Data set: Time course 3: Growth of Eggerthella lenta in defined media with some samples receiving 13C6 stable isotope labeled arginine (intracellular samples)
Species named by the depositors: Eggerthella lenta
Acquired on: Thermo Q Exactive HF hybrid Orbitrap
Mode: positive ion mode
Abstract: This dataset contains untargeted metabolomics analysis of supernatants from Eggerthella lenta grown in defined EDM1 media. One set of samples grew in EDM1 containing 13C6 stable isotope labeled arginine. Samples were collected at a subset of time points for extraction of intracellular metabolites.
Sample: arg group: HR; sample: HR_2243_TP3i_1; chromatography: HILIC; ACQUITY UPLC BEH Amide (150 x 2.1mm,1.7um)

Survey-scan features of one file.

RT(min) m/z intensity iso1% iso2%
4.20 182.9762 1.7e5 - -
4.20 214.9773 1.0e5 - -
4.20 108.5176 6.0e4 - -
4.20 206.0669 5.6e4 - -
4.21 98.5122 7.1e5 - -
4.21 364.8344 1.8e5 - -
4.21 321.8102 9.1e4 - -
4.21 151.0901 7.7e4 - -
4.21 214.9101 4.7e4 - -
4.22 214.1493 2.4e5 14 -
4.22 362.8365 2.2e5 - -
4.22 177.8772 2.2e5 - -
4.22 259.9306 1.0e5 - -
4.22 323.8080 8.3e4 - -
4.22 197.1681 8.0e4 - -
4.22 214.1308 7.5e4 - -
4.22 339.8207 6.8e4 - -
4.22 99.9690 6.1e4 - -
4.22 110.5219 5.2e4 - -
4.22 341.8183 5.1e4 - -
4.22 366.8337 4.1e4 - -
4.23 175.8794 2.3e5 - -
4.23 257.9329 8.4e4 - -
4.23 196.1874 6.5e4 - -
4.23 398.7556 5.7e4 - -
4.26 142.0040 1.8e5 - -
4.26 118.0683 6.9e4 - -
4.26 315.2648 6.6e4 - -
4.26 200.0743 5.0e4 - -
4.27 69.0449 7.4e5 5 -
4.28 214.0514 5.3e4 - -
4.29 72.0809 7.2e5 - -
4.31 159.1211 2.4e5 - -
4.31 385.1245 1.5e5 - -
4.31 135.1033 1.0e5 - -
4.31 60.0574 4.7e4 - -
4.31 99.9692 4.6e4 - -
4.31 334.2043 4.3e4 - -
4.33 214.1499 2.2e5 - -
4.33 196.1803 2.1e5 - -
4.33 146.0813 1.3e5 - -
4.33 152.0708 8.4e4 - -
4.33 226.0125 7.7e4 - -
4.33 196.1191 7.5e4 - -
4.33 182.9396 7.0e4 - -
4.33 239.1494 6.9e4 - -
4.33 245.1143 6.0e4 - -
4.33 193.1698 4.9e4 - -
4.33 183.9850 1.5e5 - -
4.33 300.2021 4.8e4 - -
4.36 214.0606 1.4e5 - -
4.36 214.1222 9.1e4 - -
4.37 77.0390 6.2e5 - -
4.37 198.1769 2.8e5 - -
4.37 214.1089 2.8e5 - -
4.37 214.0527 8.8e4 - -
4.37 196.1534 8.7e4 - -
4.37 140.9668 6.8e4 - -
4.37 144.9889 6.3e4 - -
4.37 99.0138 5.6e4 - -
4.37 214.2044 5.5e4 - -
4.38 141.9526 2.6e5 - -
4.38 182.9759 2.2e5 - -
4.38 214.0637 1.4e5 - -
4.38 197.1681 8.9e4 - -
4.38 117.9596 5.3e4 - -
4.40 237.2325 9.8e4 - -
4.40 183.0323 5.4e4 - -
4.40 881.6387 4.6e4 - -
4.41 200.1849 4.1e4 - -
4.42 104.1071 7.9e4 - -
4.42 371.3158 4.1e4 - -
4.43 196.1836 9.7e4 - -
4.43 124.0758 6.6e4 - -
4.43 60.0575 5.9e4 - -
4.43 227.1755 5.8e4 - -
4.43 213.9682 4.9e4 - -
4.43 177.9801 4.4e4 - -
4.44 115.1231 2.4e5 - -
4.44 441.7886 2.2e5 47 -
4.44 101.1074 2.1e5 - -
4.44 182.9929 2.0e5 - -
4.44 291.8847 1.7e5 - -
4.44 165.1025 1.6e5 20 -
4.44 115.9642 1.1e5 - -
4.44 140.9668 5.9e4 - -
4.44 165.1137 5.1e4 - -
4.44 115.0948 4.6e4 - -
4.44 200.0744 4.5e4 - -
4.44 114.9352 4.2e4 - -
4.45 111.0554 1.0e5 - -
4.45 182.9699 5.9e4 - -
4.45 219.0483 5.2e4 - -
4.45 154.1229 5.0e4 - -
4.45 404.8164 5.0e4 - -
4.45 181.1335 4.6e4 - -
4.46 77.0390 6.4e5 - -
4.46 198.1768 2.6e5 - -
4.46 210.1850 4.9e4 - -
4.46 337.1215 4.7e4 - -
4.46 146.9771 4.5e4 - -
4.47 120.0557 7.1e4 - -
4.47 214.0430 4.9e4 - -
4.48 158.0243 1.3e5 - -
4.48 106.0500 5.2e4 - -
4.48 213.9748 4.5e4 - -
4.49 213.2135 1.3e5 - -
4.49 144.9887 4.5e4 - -
4.49 214.0701 2.8e5 - -
4.49 139.9989 1.3e5 - -
4.49 197.1680 9.6e4 - -
4.49 182.9697 5.8e4 - -
4.49 233.1219 5.6e4 - -
4.50 182.9758 2.2e5 - -
4.50 226.0127 7.3e4 - -
4.50 140.9667 5.8e4 - -
4.50 99.9690 5.1e4 - -
4.52 214.1189 8.9e4 - -
4.52 99.0138 5.4e4 - -
4.52 131.1627 4.4e4 - -
4.53 136.0620 2.4e5 - -
4.53 196.1561 1.1e5 - -
4.53 214.0493 6.8e4 - -
4.53 313.1435 5.1e4 - -
4.53 258.8860 5.0e4 - -
4.53 133.9601 4.7e4 - -
4.54 125.0711 3.3e5 - -
4.54 96.9610 1.5e5 - -
4.54 226.0904 1.3e5 - -
4.54 195.1234 1.0e5 - -
4.54 290.2692 1.0e5 - -
4.54 183.0304 8.0e4 - -
4.54 139.9959 7.9e4 - -
4.54 140.9667 6.8e4 - -
4.54 245.1143 6.3e4 - -
4.54 114.9353 5.2e4 - -
4.54 137.0653 5.0e4 - -
4.54 328.8928 4.3e4 - -
4.54 214.0705 3.0e5 - -
4.54 112.9560 2.3e5 - -
4.54 230.2478 1.1e5 - -
4.54 184.9895 1.1e5 - -
4.54 182.9695 7.1e4 - -
4.54 181.1701 5.3e4 - -
4.54 198.1599 4.8e4 - -
4.54 248.8629 4.7e4 - -
4.54 314.0146 4.6e4 - -
4.54 432.8229 4.6e4 - -
4.55 193.1697 4.9e4 - -
4.56 115.9642 8.6e4 - -
4.57 318.1933 1.3e5 - -
4.57 233.1220 5.5e4 - -
4.57 277.8604 4.5e4 - -
4.57 124.1123 4.3e4 - -
4.58 155.9744 5.9e4 - -
4.59 183.9852 1.5e5 - -
4.59 140.9667 6.9e4 - -
4.59 144.9881 4.9e4 - -
4.60 130.1592 4.4e5 - -
4.60 198.1770 2.6e5 - -
4.60 214.9730 1.5e5 - -
4.60 332.9117 9.5e4 - -
4.60 214.1388 5.7e4 - -
4.60 97.9728 5.7e4 - -
4.61 192.1599 3.2e5 - -
4.61 214.0638 1.0e5 - -
4.61 154.0864 9.2e4 - -
4.61 141.9693 7.4e4 - -
4.61 141.9291 6.6e4 - -
4.61 183.0009 5.5e4 - -
4.62 214.0298 2.9e5 - -
4.62 196.1615 2.0e5 - -
4.62 158.9725 1.6e5 - -
4.62 214.1208 9.8e4 - -
4.62 214.1309 8.1e4 - -
4.62 881.6386 6.2e4 72 -
4.62 431.8243 6.0e4 - -
4.62 218.0913 5.8e4 - -
4.62 371.1092 5.3e4 - -
4.62 218.1537 5.2e4 - -
4.63 105.0700 2.3e5 - -
4.63 113.0710 7.6e4 - -
4.63 141.9912 7.3e4 - -
4.63 880.6356 6.7e4 - -
4.63 867.6231 5.1e4 52 -
4.63 182.9420 5.0e4 - -
4.64 122.0966 2.6e5 - -
4.64 214.1446 2.4e5 - -
4.64 198.1599 4.8e4 - -
4.66 141.1389 6.0e4 - -
4.67 142.0040 2.0e5 - -
4.67 99.0138 7.9e4 - -
4.67 214.0594 7.7e4 - -
4.68 198.1123 8.0e4 - -
4.68 198.1743 5.2e4 - -
4.68 206.0669 4.1e4 - -
4.69 98.9614 2.3e5 - -
4.69 182.1906 2.0e5 20 -
4.69 303.9044 1.1e5 - -
4.69 181.9932 1.0e5 - -
4.69 309.8953 4.8e4 - -
4.70 77.0390 6.3e5 10 -
4.70 214.1468 3.1e5 - -
4.70 274.2743 2.2e5 - -
4.70 160.9730 1.5e5 - -
4.70 364.7979 1.3e5 - -
4.70 215.1053 1.1e5 - -
4.70 214.0553 9.1e4 - -
4.70 306.9021 9.0e4 - -
4.70 141.9889 8.9e4 - -
4.70 115.9795 7.0e4 - -
4.70 214.1260 6.3e4 - -
4.70 201.9763 5.8e4 - -
4.71 103.9557 6.5e5 - -
4.71 95.9735 4.3e5 - -
4.71 196.1806 2.1e5 - -
4.71 96.9611 1.5e5 - -
4.71 392.7927 1.3e5 - -
4.71 198.1962 1.0e5 - -
4.71 142.0001 5.5e4 - -
4.71 180.1501 4.7e4 - -
4.71 215.0353 4.1e4 - -
4.72 60.0575 9.1e4 - -
4.72 141.9530 2.4e5 - -
4.72 264.8734 2.2e5 - -
4.72 538.7233 1.2e5 - -
4.72 197.0013 9.1e4 - -
4.73 99.0135 9.0e4 - -
4.73 217.0981 7.0e4 - -
4.74 196.1501 4.7e4 - -
4.75 214.1089 2.8e5 - -
4.75 214.0637 9.3e4 - -
4.75 134.0812 5.8e4 - -
4.77 320.8840 4.8e4 - -
4.78 114.0664 7.1e5 - -
4.78 131.9744 1.4e5 - -
4.78 144.1385 5.1e4 - -
4.78 399.3589 4.7e4 - -
4.79 285.8939 5.8e5 - -
4.79 157.1702 1.1e5 - -
4.79 366.7983 8.5e4 - -
4.79 196.1190 7.5e4 - -
4.79 419.7751 7.1e4 - -
4.79 214.0535 6.1e4 - -
4.79 651.6796 5.2e4 - -
4.79 190.9788 5.0e4 - -
4.79 214.1395 4.8e4 - -
4.79 185.1470 4.1e4 - -
4.80 246.8624 5.0e5 - -
4.80 289.8893 4.0e5 - -
4.80 214.0333 3.3e5 - -
4.80 100.9321 3.3e5 - -
4.80 286.8921 2.9e5 - -
4.80 326.9205 2.6e5 - -
4.80 73.0762 2.3e5 - -
4.80 182.9763 2.3e5 - -
4.80 96.9720 2.0e5 - -
4.80 137.0003 1.9e5 - -
4.80 142.9557 1.2e5 - -
4.80 155.1181 1.1e5 - -
4.80 246.2429 1.0e5 - -
4.80 197.1683 8.8e4 - -
4.80 182.9395 8.0e4 - -
4.80 405.8246 7.6e4 - -
4.80 220.1704 6.1e4 - -
4.80 313.9291 5.7e4 - -
4.80 322.2857 5.5e4 - -
4.80 518.3178 5.2e4 - -
4.80 409.8202 4.2e4 - -
4.81 175.1192 3.3e5 - -
4.81 433.8197 3.2e5 19 17
4.81 359.8190 2.6e5 - -
4.81 327.9188 1.2e5 - -
4.81 214.0601 1.1e5 - -
4.81 357.8239 5.5e4 - -
4.81 184.1337 4.7e4 - -
4.81 337.1214 4.6e4 - -
4.82 200.0745 7.8e4 - -
4.82 198.1953 7.8e4 - -
4.82 196.1206 7.7e4 - -
4.82 505.7498 4.5e4 - -
4.83 167.0932 1.8e5 - -
4.83 60.0575 7.9e4 - -
4.83 389.2544 7.9e4 - -
4.83 165.1251 6.8e4 - -
4.83 111.9846 6.8e4 - -
4.83 165.1138 6.6e4 - -
4.83 183.0329 6.6e4 - -
4.83 276.8972 6.2e4 - -
4.83 304.9023 5.3e4 - -
4.83 196.2224 5.0e4 - -
4.83 168.0961 4.6e4 - -
4.83 343.2121 4.3e4 - -
4.83 161.9735 4.2e4 - -
4.84 104.0707 1.4e5 - -
4.84 214.0444 7.3e4 - -
4.84 214.1304 6.9e4 - -
4.84 160.1083 5.8e4 - -
4.84 144.9889 5.0e4 - -
4.85 182.9949 2.2e5 - -
4.85 215.1047 1.1e5 - -
4.85 198.1958 9.0e4 - -
4.85 248.8631 5.4e4 - -
4.85 218.1536 4.7e4 - -
4.86 116.1071 4.5e5 - -
4.86 288.8918 3.2e5 - -
4.86 268.1042 2.9e5 - -
4.86 218.2120 2.5e5 - -
4.86 116.1435 1.5e5 - -
4.86 182.9979 1.1e5 - -
4.86 196.1836 1.0e5 - -
4.86 137.9878 9.3e4 - -
4.86 141.9900 8.4e4 - -
4.86 197.1683 7.2e4 - -
4.86 143.1544 4.9e4 - -
4.87 141.9640 2.4e5 - -
4.87 269.1080 1.4e5 - -
4.87 215.1038 1.0e5 - -
4.87 244.8671 8.2e4 - -
4.87 140.1266 6.6e4 - -
4.87 127.0868 5.6e4 - -
4.87 605.3757 5.1e4 - -
4.87 206.0669 5.0e4 - -
4.87 177.9801 4.8e4 - -
4.88 77.0390 6.5e5 - -
4.88 214.0500 8.6e4 - -
4.88 140.9668 6.9e4 - -
4.88 317.2801 5.5e4 - -
4.89 125.1075 5.9e5 9 -
4.89 214.0301 2.6e5 - -
4.89 101.0791 1.7e5 - -
4.89 371.3271 1.4e5 - -
4.89 213.2072 7.3e4 - -
4.89 214.9777 7.1e4 - -
4.89 407.8234 6.0e4 - -
4.89 355.8766 5.4e4 - -
4.89 95.0605 5.4e4 - -
4.89 316.7974 5.1e4 - -
4.89 64.0160 4.3e4 - -
4.89 88.0216 4.2e4 - -
4.90 123.9645 1.5e5 - -
4.90 144.0810 1.4e5 - -
4.90 96.9611 1.4e5 - -
4.90 307.9001 1.2e5 - -
4.90 196.1546 1.1e5 - -
4.90 195.1235 9.1e4 - -
4.90 184.5400 7.8e4 - -
4.90 101.0711 4.2e4 - -
4.90 182.1539 4.2e4 - -
4.90 233.1220 7.0e4 - -
4.91 216.1599 4.3e4 - -
4.92 214.0336 3.1e5 - -
4.92 214.1496 2.4e5 - -
4.92 214.1122 1.9e5 - -
4.92 99.0918 1.6e5 - -
4.92 277.8603 4.3e4 - -
4.93 102.0915 3.4e5 - -
4.93 154.9904 2.5e5 - -
4.93 196.1791 2.2e5 - -
4.93 464.7232 9.7e4 - -
4.93 141.9291 5.0e4 - -
4.93 137.9985 4.9e4 - -
4.94 84.0809 2.6e5 - -
4.94 182.9693 6.2e4 - -
4.94 389.2543 5.4e4 - -
4.94 94.0653 5.0e4 - -
4.94 195.9937 4.1e4 - -
4.95 197.1677 9.8e4 - -
4.95 209.9460 6.7e4 - -
4.95 153.1024 6.6e4 - -
4.96 83.0856 3.8e5 - -
4.96 343.2957 2.8e5 - -
4.96 214.1442 2.0e5 - -
4.96 178.1441 1.4e5 - -
4.96 99.0138 1.2e5 - -
4.96 182.9988 8.1e4 - -
4.96 667.0124 4.9e4 - -
4.96 583.8796 4.9e4 - -
4.96 101.1092 4.7e4 - -
4.97 102.1279 6.3e5 8 -
4.97 143.9592 5.6e5 - -
4.97 196.1597 2.2e5 - -
4.97 303.1741 1.8e5 - -
4.97 60.0576 9.0e4 - -
4.97 196.1836 7.9e4 - -
4.97 74.0941 6.5e4 - -
4.97 649.4023 6.4e4 - -
4.97 168.9198 5.7e4 - -
4.97 159.1494 5.6e4 - -
4.97 200.0743 5.2e4 - -
4.97 505.7499 4.7e4 - -
4.97 99.0119 4.5e4 - -
4.97 133.9600 4.2e4 - -
4.97 223.0544 4.2e4 - -
4.98 89.0420 4.7e5 - -
4.98 196.2196 8.0e4 - -
4.98 121.0762 7.3e4 - -
4.98 269.2227 5.4e4 - -
4.98 218.1536 5.0e4 - -
4.98 667.2134 4.9e4 - -
